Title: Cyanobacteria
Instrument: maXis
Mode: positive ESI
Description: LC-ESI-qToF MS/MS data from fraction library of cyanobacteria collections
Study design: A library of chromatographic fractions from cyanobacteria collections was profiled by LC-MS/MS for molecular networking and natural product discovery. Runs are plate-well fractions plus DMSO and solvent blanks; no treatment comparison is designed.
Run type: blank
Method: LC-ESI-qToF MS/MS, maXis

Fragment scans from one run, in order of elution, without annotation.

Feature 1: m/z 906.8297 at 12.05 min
158.9645=40|173.0744=9
226.9526=100|227.9607=22
228.9504=9|265.9629=16
267.1677=10|270.3260=10
294.9440=21|328.2436=10
339.0953=9|362.9272=32
400.2541=11|430.9171=30
455.2778=12|466.5322=9
494.5640=15|498.9065=21
504.3195=10|519.3265=9
550.2433=9|556.8787=9
566.9012=22|575.2747=14
605.8982=15|634.8717=43
702.8568=27|739.4858=10
770.8572=16|772.8633=15
809.8352=10|838.8442=12
903.1183=9|903.5775=11
904.5656=35|906.8317=13

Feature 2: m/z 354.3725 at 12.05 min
117.1070=8|150.9294=9
173.0875=10|187.0555=13
218.9201=8|226.9522=8
254.2946=10|258.1014=8
284.2914=8|285.1242=9
309.1028=8|311.1426=9
313.1927=8|340.1847=13
352.1667=5|354.3738=100

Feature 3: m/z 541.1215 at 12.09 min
108.1046=42|121.1281=36
122.1225=72|128.9823=37
147.0928=79|149.0902=43
150.1591=41|198.0164=41
205.1149=36|210.0792=39
223.1254=42|227.0824=39
233.0298=39|251.0399=44
267.0497=36|282.1049=37
283.1013=62|301.1166=48
330.0294=37|331.2093=44
337.2086=46|356.1348=37
403.0444=37|437.2393=37
459.0391=67|477.0818=53
500.3267=36|507.3636=42
508.4088=37|521.6803=39
522.2533=36|523.2636=43
537.7228=37|538.6671=79
538.7040=100|539.3981=96

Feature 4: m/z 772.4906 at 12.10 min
108.1068=13|130.0175=8
134.1211=8|140.0919=9
158.9961=43|175.1637=9
200.9983=8|225.1249=9
226.9984=100|228.0020=12
230.9772=8|266.0204=11
277.0627=9|363.0032=35
402.0100=9|402.8486=9
431.0078=34|432.0040=11
433.1575=9|499.0086=20
567.0107=26|568.0072=8
569.0150=9|574.3229=11
583.5181=8|605.5367=9
614.0252=9|635.0048=17
685.5187=9|701.5589=10
703.0049=12|730.2418=14
759.6696=11|769.5939=9
770.6318=9|770.8970=10

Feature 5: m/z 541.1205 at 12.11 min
122.1086=43|132.9995=37
199.0282=41|203.0070=54
207.0510=45|226.9696=43
240.2893=48|265.9841=75
266.9895=49|267.3077=42
268.3206=39|271.0096=47
282.3322=75|286.3260=41
297.1086=41|327.2371=49
336.9525=95|373.1863=43
401.9527=38|405.1562=41
411.2727=61|458.9814=68
475.1609=40|492.5915=40
493.5880=49|499.3626=47
503.0655=38|507.3458=57
507.8535=61|508.5909=65
521.1850=46|537.6456=89
538.4009=39|538.8718=45
539.3069=39|539.3633=100

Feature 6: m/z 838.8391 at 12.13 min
127.0760=5|158.9753=14
173.0947=7|174.0965=5
178.8663=6|226.9676=100
227.9726=8|265.9763=7
294.9602=9|317.2260=5
327.2332=7|362.9526=25
425.0447=6|425.3197=7
430.9475=32|446.9110=5
448.3301=7|463.2400=5
498.9400=12|528.9605=5
537.9539=6|551.5530=5
566.9290=34|567.9372=7
569.4165=6|634.9277=14
635.9402=6|673.9630=5
702.9178=32|704.9313=5
727.9156=5|770.8962=8
771.5428=11|772.5393=13
820.3436=7|820.8625=6

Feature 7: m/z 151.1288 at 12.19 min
81.9275=11|106.0879=14
120.1045=38|121.1111=13
122.0960=14|132.1115=14
134.0379=11|134.1232=33
135.1321=100|136.1199=16
136.1360=13|137.0388=11
147.1327=13

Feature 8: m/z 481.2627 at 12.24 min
123.1048=38|149.0366=34
181.0717=35|191.0425=42
196.0041=44|220.1449=35
226.2752=32|226.9688=62
255.3069=40|271.1741=42
281.0091=42|304.9260=42
324.3877=37|329.3860=36
345.9454=44|349.2107=35
370.3766=47|391.2788=54
413.2430=38|421.7110=34
434.0329=37|441.3287=64
442.3336=34|443.3310=39
466.5571=34|479.2301=42
479.2803=100|479.3941=58
479.5150=40

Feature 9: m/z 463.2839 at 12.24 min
155.1631=25|158.9733=27
160.0932=27|181.1815=30
214.2607=26|226.9688=100
242.3010=30|256.1954=24
256.9839=21|275.1445=33
275.1709=27|279.3101=26
292.0388=28|343.2372=25
373.2473=28|386.6900=25
392.9578=26|393.2382=90
394.2332=32|395.2337=26
415.2170=27|419.4415=26
428.2513=26|430.9368=27
439.7281=26|452.8294=29
460.3346=17|461.2073=31
461.3264=30

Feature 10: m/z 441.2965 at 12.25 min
127.1557=25|200.0723=24
226.9671=25|228.9651=27
231.0933=25|241.0560=40
257.1213=27|265.9760=23
286.3276=23|304.9079=21
304.9932=26|306.8557=35
313.1917=27|315.1728=42
316.1786=27|340.1992=31
360.3797=27|366.8430=27
371.1530=31|371.1894=24
371.2476=27|372.1686=30
372.2108=29|377.0648=25
384.2487=24|399.2730=31
402.7884=27|406.2476=22
438.2712=100|438.5140=38
439.2679=63|439.3074=66
439.4952=30|439.5402=23

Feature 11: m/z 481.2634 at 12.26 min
125.1171=31|127.1512=36
128.1587=28|145.0916=28
212.2218=28|213.0199=26
216.0605=25|226.2746=29
226.9684=34|235.1807=25
240.0928=27|240.2840=28
254.3007=39|258.2971=25
269.9672=31|275.1259=35
282.3312=51|309.2906=34
341.9010=25|343.9503=27
359.3300=33|370.3498=38
371.3601=34|414.1884=25
416.1269=25|437.0244=26
441.3285=100|442.3302=25
464.5463=28|468.0595=29
478.4839=28|478.5576=29
479.2915=26|479.3787=26
479.4397=38|479.5704=51

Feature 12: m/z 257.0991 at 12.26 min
159.1013=76|196.9568=78
213.0228=100|219.1344=81
240.1791=78|255.1019=66
255.1718=74

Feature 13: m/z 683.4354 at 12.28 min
135.0121=24|158.9726=51
173.0856=26|174.0899=24
190.0987=28|226.9655=72
236.1677=27|263.1370=24
265.9794=24|287.8715=27
305.1741=24|325.0902=24
402.3573=29|433.2381=25
460.3665=28|466.5494=28
524.6395=26|545.5222=24
566.9181=25|573.3991=24
582.8553=26|602.6105=24
613.3848=100|614.3657=25
614.4874=24|617.4116=24
626.4503=24|634.9253=33
635.5044=24|650.4530=32
663.4821=26|663.8102=24
664.5051=24|680.7313=32
680.7781=32|681.4612=26

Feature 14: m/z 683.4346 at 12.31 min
134.9959=5|158.9640=7
173.0852=7|175.1274=5
177.1348=5|200.9493=5
216.9215=5|226.9507=17
259.1215=5|288.1491=5
292.9665=6|294.9422=5
320.8707=5|325.0483=5
343.1523=5|346.1970=5
346.2340=5|354.7741=5
363.9344=5|380.9176=6
387.2821=5|396.3759=5
401.3037=5|430.9129=5
446.3514=7|466.8531=5
512.8547=6|535.7120=5
551.3298=5|557.3089=5
568.8939=5|613.3406=8
620.4197=5|681.4103=6
681.5505=8|683.4343=100

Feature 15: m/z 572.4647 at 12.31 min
127.1471=6|158.9662=7
165.0152=7|167.0243=6
176.0214=8|197.9726=7
226.9496=10|231.1049=10
265.9548=6|299.0065=7
301.1613=7|321.1767=7
331.9779=7|342.7985=9
366.9477=11|369.1547=12
373.1808=7|378.9818=7
430.9168=7|438.2496=9
499.3773=7|503.4109=7
530.5296=36|530.5925=8
531.5299=27|562.5978=8
569.3141=59|569.5682=7
570.0256=8|570.2571=8
570.3215=28|570.5208=7
570.6469=8|570.8732=7
570.9234=7|572.4648=100

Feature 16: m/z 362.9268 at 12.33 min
90.9933=7|158.9978=33
193.1586=6|195.1138=6
223.1726=6|226.9981=100
229.0019=7|254.2221=5
294.9993=5|305.2146=6
324.1610=7|355.9276=5
360.1799=5|360.3348=6
361.2201=13|361.2457=10
361.3103=7|361.3455=4

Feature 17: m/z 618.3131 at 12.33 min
191.1837=3|237.1508=3
266.0121=2|279.0556=3
281.1299=3|298.1696=2
299.0876=5|300.0907=2
301.0859=3|315.1217=100
316.1259=21|317.1213=43
318.1234=9|333.1355=38
334.1376=4|335.1362=27
336.1421=2|343.1358=3
431.0590=2|521.3296=85
522.3351=24|523.3291=29
524.3346=12|525.3164=3
562.3741=3|563.3715=3
564.3673=2|577.4073=66
578.4103=28|579.4067=35
580.4103=15

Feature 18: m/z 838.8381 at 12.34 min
97.9078=8|101.0804=9
150.1271=8|158.9996=21
189.0560=9|216.9748=9
219.9639=8|226.9968=100
228.0058=9|231.1311=7
257.0099=9|266.0144=7
363.0039=32|381.9172=8
388.9393=9|404.9961=7
421.2672=8|431.0018=15
450.9080=7|482.4217=7
499.0029=14|511.9440=8
533.4701=9|540.9531=9
567.0050=31|568.0029=9
584.5079=8|585.5620=19
635.0090=22|665.0403=8
703.0072=33|759.8273=7
771.0173=14|772.5821=7
773.8053=7|777.0478=9

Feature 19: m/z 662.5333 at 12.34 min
123.1252=39|158.9980=34
160.0006=30|210.9943=31
226.9993=38|252.9245=100
284.3521=35|315.1187=30
331.2775=34|359.0927=28
361.1022=29|363.0110=63
364.0038=29|390.1336=28
390.3617=31|391.9915=32
402.0133=30|415.2507=38
430.9925=49|441.0404=30
441.2600=37|456.9511=31
488.9930=29|498.9955=31
520.6887=43|525.3843=45
529.0016=29|529.4550=32
549.3742=40|558.0532=34
558.9799=36|564.7407=31
574.5890=30|577.6223=46
590.6693=33|659.4969=29

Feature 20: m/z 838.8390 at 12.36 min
90.9967=13|173.1139=10
175.1653=8|187.1688=8
200.9983=8|216.9681=8
226.8592=9|226.9970=100
233.2382=8|264.2162=8
266.0174=9|295.0001=19
362.9997=71|364.0042=12
371.9151=9|383.1265=9
402.4230=8|425.3609=10
431.0007=24|459.3864=8
460.8936=10|498.9972=24
567.0056=35|573.0134=8
605.9988=8|703.0045=31
703.1222=18|704.0087=12
705.0196=11|745.6749=10
752.6484=8|771.0153=22
771.6422=15|772.6512=9
809.6954=9|836.8051=10

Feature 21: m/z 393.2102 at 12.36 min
104.9547=67|158.9949=53
174.9731=63|181.0865=50
222.1560=51|226.9948=100
257.0089=59|284.3242=60
390.2462=50|391.2180=81
391.2596=80|391.3385=57

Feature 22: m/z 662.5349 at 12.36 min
156.0840=26|158.9963=85
172.1515=21|177.1122=24
226.9964=100|229.1886=22
266.0134=26|293.2266=26
311.3712=28|337.1420=22
347.3751=24|361.1084=39
363.0000=23|375.3586=27
393.0272=23|402.0238=22
431.0041=22|436.4132=21
439.2976=25|447.3250=29
447.9904=23|456.9375=21
495.3549=38|498.9956=35
525.4092=38|529.0317=31
557.5247=27|570.4291=25
577.6379=22|585.1989=23
605.3000=23|614.6039=23
623.3917=27|644.7247=26
659.5034=39|659.5414=29

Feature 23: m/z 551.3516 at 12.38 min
186.0777=4|199.0880=5
218.0676=6|226.9453=5
240.2785=5|243.1282=6
250.2490=5|256.2607=7
257.0670=4|265.9613=5
268.3015=4|282.3161=4
284.2918=4|298.3372=4
310.3044=4|335.1780=4
346.0206=7|394.0389=5
416.0959=4|464.5196=4
478.5154=5|479.2559=4
480.5159=5|481.2600=14
482.2585=7|486.2920=4
502.1891=6|508.5397=100
509.4000=4|509.5474=24
510.5532=10|548.3300=6
548.5735=5|549.1598=4
549.3297=8|551.3480=73

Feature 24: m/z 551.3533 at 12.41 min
123.1267=17|155.0981=22
156.1211=21|200.9979=17
226.9877=27|243.1723=16
256.3124=41|283.2373=20
284.3506=17|287.2074=17
289.2484=18|362.9939=17
450.7957=21|475.9053=19
479.2808=18|481.3603=58
482.3600=30|483.3614=16
494.6671=22|503.3438=32
507.1896=20|507.7366=18
509.6505=100|531.6941=18
532.6675=18|534.6770=17
536.6718=18|548.7528=19
549.4379=19|549.5165=18
549.7772=17

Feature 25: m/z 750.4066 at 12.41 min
135.0325=5|158.9953=9
226.9964=17|253.1365=4
321.3236=6|388.9254=5
402.3385=7|419.8445=5
430.9946=6|431.0360=5
488.9815=5|515.9550=5
526.9453=6|530.5656=5
530.6481=5|653.4454=5
653.5019=5|671.5820=5
677.6100=5|683.5672=9
685.5626=6|693.4996=7
694.5073=6|695.4862=6
709.3834=5|709.5226=100
710.5264=54|711.5245=58
712.5253=33|712.9398=5
713.5323=9|746.9916=16
747.4060=5|747.5065=6
747.6328=5|748.0026=9

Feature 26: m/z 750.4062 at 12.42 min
108.1000=3|158.9953=2
226.9970=6|271.0381=3
287.2419=3|319.2548=3
339.2471=2|341.7852=3
343.3029=3|345.0804=3
362.9982=4|409.3568=3
415.0833=3|541.0303=3
563.5005=3|642.5388=3
653.4514=3|655.4434=2
665.6238=3|693.4819=7
695.5104=5|700.5858=3
708.9665=3|709.5249=100
710.5282=49|711.5234=59
712.5292=21|713.5258=7
714.4406=3|724.0980=3
739.8928=3|746.9913=8
747.3779=3|748.0073=8
748.2271=4|748.6899=3

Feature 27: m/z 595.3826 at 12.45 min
158.9752=24|184.9088=22
198.0014=20|217.1167=18
226.9731=25|243.9560=24
252.9090=32|254.3068=20
284.2888=20|294.9696=22
320.8778=19|322.9061=20
324.0086=30|333.1507=19
352.9298=19|362.9536=34
388.8901=26|389.1767=20
395.9199=18|414.8131=18
439.2834=22|464.5364=26
492.5824=28|494.5900=21
498.9329=19|507.3529=27
525.2752=19|525.3375=100
526.3425=38|531.5846=27
538.6473=21|556.9825=26
588.6384=20|592.4338=27
593.3654=21|593.4274=35

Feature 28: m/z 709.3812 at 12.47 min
122.1060=35|226.9721=99
236.1681=33|257.1239=31
265.9837=49|288.9155=42
346.1890=33|347.2140=41
359.3886=42|362.1279=36
362.9549=37|417.2454=33
425.3751=32|430.9572=45
446.3370=31|474.4236=50
475.4710=33|490.3636=34
495.3072=73|507.1250=37
537.9587=46|551.3843=42
577.4079=32|607.4363=40
640.4651=44|663.5209=100
665.5576=32|672.0087=33
680.3414=40|705.4899=85
706.4813=33|706.5380=31
707.4990=56|707.5188=66
707.5394=43|707.5532=59

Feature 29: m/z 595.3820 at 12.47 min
158.9804=45|190.0755=27
206.9249=29|216.9381=32
226.9737=100|227.1428=32
253.8915=47|254.9614=28
283.0120=28|284.3160=54
310.3731=27|341.3568=27
349.2010=28|352.9340=33
389.0947=35|389.9000=30
420.9287=31|469.2937=47
509.3056=28|510.3303=29
511.2299=37|512.8693=27
514.2856=33|525.3390=76
525.4383=41|526.3275=70
538.6364=30|547.3256=56
552.3286=31|563.4088=44
563.9286=31|592.6879=45
593.2210=33|593.3704=27
593.4295=30|593.4780=50

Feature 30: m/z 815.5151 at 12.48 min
149.1165=27|151.1529=30
158.9800=30|164.0049=29
226.9717=100|249.1661=31
260.1680=32|268.9865=27
270.9994=28|279.2876=33
305.9045=42|352.9452=29
362.9540=46|424.3208=33
437.9126=30|438.3167=33
444.8245=32|454.3367=37
456.1585=34|469.9838=32
472.9702=29|473.3295=33
496.3583=30|503.0499=30
508.9868=28|515.0262=34
519.8842=30|543.0500=29
584.4647=36|634.9443=27
658.6249=30|711.4540=39
746.5052=30|789.9051=37
797.8797=46|812.8478=37

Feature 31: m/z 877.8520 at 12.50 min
129.9888=12|158.9662=10
172.2011=11|173.0688=10
173.1112=9|217.1028=17
226.9492=100|265.9669=25
279.1937=11|293.1857=10
294.9366=16|315.2002=12
347.1545=10|362.9261=15
401.9576=10|419.2975=9
426.2913=12|430.9082=21
441.2966=10|442.3090=9
458.3280=10|498.9129=14
519.4766=10|533.6708=12
536.3131=9|539.8403=12
572.9384=10|608.8847=11
634.8727=12|656.4605=11
683.5623=10|704.4610=10
778.8287=10|815.5073=11
833.2963=18|834.2961=12

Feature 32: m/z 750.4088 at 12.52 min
693.3466=2|709.3823=100
710.3849=47|711.3829=55
712.3846=17|713.3861=4

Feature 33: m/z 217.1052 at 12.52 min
198.1296=5|215.1276=5
217.1041=100
